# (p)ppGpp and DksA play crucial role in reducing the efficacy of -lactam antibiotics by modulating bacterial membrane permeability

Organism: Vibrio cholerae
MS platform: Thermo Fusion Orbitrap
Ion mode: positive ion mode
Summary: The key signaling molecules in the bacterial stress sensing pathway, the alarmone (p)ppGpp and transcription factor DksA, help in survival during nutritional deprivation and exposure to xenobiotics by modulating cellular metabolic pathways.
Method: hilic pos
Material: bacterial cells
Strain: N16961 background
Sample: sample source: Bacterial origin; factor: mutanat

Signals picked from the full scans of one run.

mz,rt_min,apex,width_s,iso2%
191.8871,5.29,7.9e3,20,-
304.7428,5.29,7.8e3,41,-
522.5211,5.29,7.7e3,14,-
537.1658,5.29,6.9e3,30,-
602.4705,5.29,6.4e3,18,-
148.0427,5.31,1.0e5,18,-
338.6880,5.31,3.3e4,27,-
246.7840,5.31,2.5e4,30,-
244.7870,5.31,2.4e4,44,-
318.7196,5.31,2.3e4,28,-
225.9701,5.31,2.2e4,12,-
484.5559,5.31,2.0e4,25,-
544.5117,5.31,1.7e4,23,-
116.8910,5.31,1.6e4,46,-
518.2823,5.31,1.5e4,9,-
120.0479,5.31,1.4e4,16,-
560.4857,5.31,1.2e4,23,-
414.6180,5.31,1.1e4,28,-
287.7799,5.31,1.1e4,37,-
219.1340,5.31,1.0e4,7,-
620.4417,5.31,8.6e3,23,-
166.0540,5.31,8.5e3,46,-
363.7098,5.31,7.8e3,43,-
528.3030,5.31,7.8e3,7,-
102.0551,5.31,7.8e3,23,-
298.7259,5.31,7.8e3,23,-
692.3770,5.31,7.7e3,20,-
374.6556,5.31,7.4e3,18,-
118.0322,5.31,7.2e3,11,-
530.5351,5.31,7.1e3,18,-
548.5064,5.31,6.5e3,18,-
347.7357,5.31,6.0e3,16,-
322.0091,5.31,6.0e3,7,-
376.6782,5.31,5.9e3,16,-
256.2635,5.31,5.8e3,41,-
114.8928,5.34,9.8e4,48,-
262.7581,5.34,5.5e4,27,-
688.1563,5.34,3.5e4,9,-
246.0973,5.34,3.2e4,7,-
284.0531,5.34,3.0e4,7,-
410.6233,5.34,2.7e4,27,-
322.7140,5.34,1.8e4,28,-
408.6261,5.34,1.5e4,27,-
452.6076,5.34,1.3e4,25,-
152.1070,5.34,1.3e4,11,-
558.4886,5.34,9.8e3,21,-
219.0531,5.34,9.5e3,11,-
188.1281,5.34,8.8e3,21,-
252.1706,5.34,8.0e3,14,-
177.0870,5.34,6.9e3,7,-
296.7286,5.34,5.9e3,18,-
394.1974,5.34,5.8e3,18,-
306.8342,5.34,5.6e3,7,-
162.0761,5.37,3.0e4,16,-
134.0813,5.37,1.8e4,12,-
162.1125,5.37,1.2e4,14,-
290.1710,5.37,7.8e3,12,-
276.1554,5.37,7.5e3,11,-
343.1978,5.37,6.9e3,36,-
456.6025,5.37,6.6e3,20,-
75.0999,5.37,6.5e3,11,-
324.7115,5.37,6.1e3,25,-
146.0812,5.37,5.8e3,16,-
271.8059,5.37,5.7e3,16,-
262.9719,5.40,5.1e4,9,-
300.9278,5.40,3.5e4,9,-
374.8605,5.40,2.5e4,7,-
284.9539,5.40,2.1e4,7,-
188.8252,5.40,1.6e4,27,-
251.2047,5.40,1.0e4,228,-
260.1856,5.40,7.0e3,9,-
130.0500,5.40,7.0e3,14,-
406.1111,5.43,4.2e4,12,-
775.8552,5.43,2.8e4,14,-
96.9219,5.43,2.3e4,50,-
433.2416,5.43,2.3e4,60,-
794.7875,5.43,2.0e4,14,-
156.9841,5.43,1.8e4,27,-
798.7820,5.43,1.7e4,18,-
246.9979,5.43,1.5e4,7,-
189.8900,5.43,1.4e4,27,-
247.1111,5.43,1.3e4,7,-
222.7960,5.43,1.3e4,21,-
374.2286,5.43,1.3e4,18,-
432.8192,5.43,1.1e4,7,-
450.7905,5.43,9.9e3,7,-
333.1769,5.43,9.4e3,25,-
368.1552,5.43,9.1e3,27,-
188.0917,5.43,8.7e3,9,-
372.6584,5.43,7.8e3,20,-
377.2629,5.43,7.4e3,44,-
159.0278,5.43,6.9e3,18,-
446.5910,5.43,6.6e3,18,-
114.8939,5.46,4.4e4,50,-
199.1805,5.46,3.6e4,288,-
189.1234,5.46,3.5e4,9,-
148.0605,5.46,3.3e4,18,-
94.0653,5.46,2.9e4,299,-
269.1608,5.46,1.8e4,16,-
317.1820,5.46,1.5e4,11,-
